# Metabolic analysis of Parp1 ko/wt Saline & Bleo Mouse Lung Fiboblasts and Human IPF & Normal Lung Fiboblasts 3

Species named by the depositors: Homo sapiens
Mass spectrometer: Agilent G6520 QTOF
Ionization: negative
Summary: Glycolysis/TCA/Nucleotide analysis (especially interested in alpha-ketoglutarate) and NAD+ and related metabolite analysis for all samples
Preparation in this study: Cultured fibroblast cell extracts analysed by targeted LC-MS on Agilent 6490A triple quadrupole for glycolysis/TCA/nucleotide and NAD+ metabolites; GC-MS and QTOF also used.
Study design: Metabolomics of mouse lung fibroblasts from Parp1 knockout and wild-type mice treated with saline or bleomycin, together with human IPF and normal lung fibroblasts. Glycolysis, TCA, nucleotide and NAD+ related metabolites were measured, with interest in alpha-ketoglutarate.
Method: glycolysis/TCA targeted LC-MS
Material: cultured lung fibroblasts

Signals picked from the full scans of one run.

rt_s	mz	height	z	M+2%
210	476.280	6.0e2	-	-
211	466.305	1.6e3	1	-
211	281.035	1.0e3	-	-
211	199.166	9.0e2	-	-
211	177.037	6.1e2	-	-
212	143.033	1.3e3	-	-
212	467.303	7.9e2	-	-
212	305.033	7.6e2	-	-
212	502.291	6.3e2	-	-
213	201.036	6.3e2	-	-
213	1005.009	6.3e2	-	-
213	365.235	6.3e2	-	-
214	395.243	1.5e3	-	-
214	242.172	7.1e2	-	-
215	308.197	1.2e3	-	-
215	717.471	1.1e3	-	-
215	223.019	9.8e2	-	-
215	778.568	9.2e2	-	-
215	804.366	8.0e2	-	-
215	725.526	7.6e2	-	-
215	463.293	7.4e2	-	-
215	177.040	6.5e2	-	-
216	495.159	9.5e2	-	-
216	242.178	7.9e2	-	-
216	476.276	7.4e2	-	-
217	807.499	7.3e2	-	-
218	455.266	9.7e2	-	-
218	439.277	7.1e2	-	-
218	765.510	6.5e2	-	-
219	425.243	1.4e3	-	-
219	751.532	9.6e2	-	-
219	451.449	7.0e2	-	-
220	391.251	6.3e2	-	-
221	455.274	1.2e3	-	-
221	499.282	9.2e2	-	-
221	281.041	8.1e2	-	-
221	423.415	8.0e2	-	-
221	469.288	7.2e2	-	-
221	398.225	7.0e2	-	-
221	935.967	6.7e2	-	-
221	135.043	6.6e2	-	-
222	407.173	8.7e2	-	-
223	409.404	8.4e2	-	-
223	131.036	7.1e2	-	-
224	441.251	1.5e3	-	-
224	183.005	1.1e3	-	-
224	485.281	8.7e2	-	-
224	768.520	8.3e2	-	-
224	242.175	7.3e2	-	-
224	858.974	6.5e2	-	-
224	154.943	6.2e2	-	-
225	116.971	1.5e3	-	-
225	844.525	1.4e3	-	-
225	363.221	1.2e3	-	-
225	978.977	1.0e3	-	-
225	999.015	1.0e3	-	-
225	387.184	9.2e2	-	-
225	269.248	9.0e2	-	-
225	305.016	8.2e2	-	-
225	471.177	6.5e2	-	-
225	765.520	6.0e2	-	-
225	340.993	6.0e2	-	-
226	417.208	1.5e3	-	-
226	475.236	7.3e2	-	-
226	355.198	6.1e2	-	-
227	335.213	1.6e3	-	-
227	734.509	1.1e3	-	-
227	223.021	8.5e2	-	-
227	301.103	6.9e2	-	-
227	469.943	6.1e2	-	-
228	431.213	8.9e2	-	-
228	439.376	8.8e2	-	-
228	763.532	6.7e2	-	-
228	95.014	6.7e2	-	-
228	479.290	5.9e2	-	-
229	778.564	7.5e2	-	-
229	271.087	7.2e2	-	-
230	425.361	9.6e2	-	-
230	125.024	7.9e2	-	-
230	438.223	7.6e2	-	-
231	299.109	1.3e3	-	-
231	395.388	1.2e3	-	-
231	418.209	8.3e2	-	-
231	351.219	6.8e2	-	-
231	387.013	6.7e2	-	-
231	807.491	6.2e2	-	-
232	235.180	1.2e3	-	-
232	215.164	9.2e2	-	-
232	994.030	5.9e2	-	-
233	208.073	1.3e3	-	-
233	411.347	9.8e2	-	-
233	379.141	7.8e2	-	-
234	292.072	1.5e3	-	-
234	768.528	8.3e2	-	-
235	116.927	6.7e2	-	-
236	251.137	1.2e3	-	-
237	351.213	6.8e2	-	-
238	365.342	1.5e3	-	-
238	353.339	1.4e3	-	-
238	176.044	1.2e3	-	-
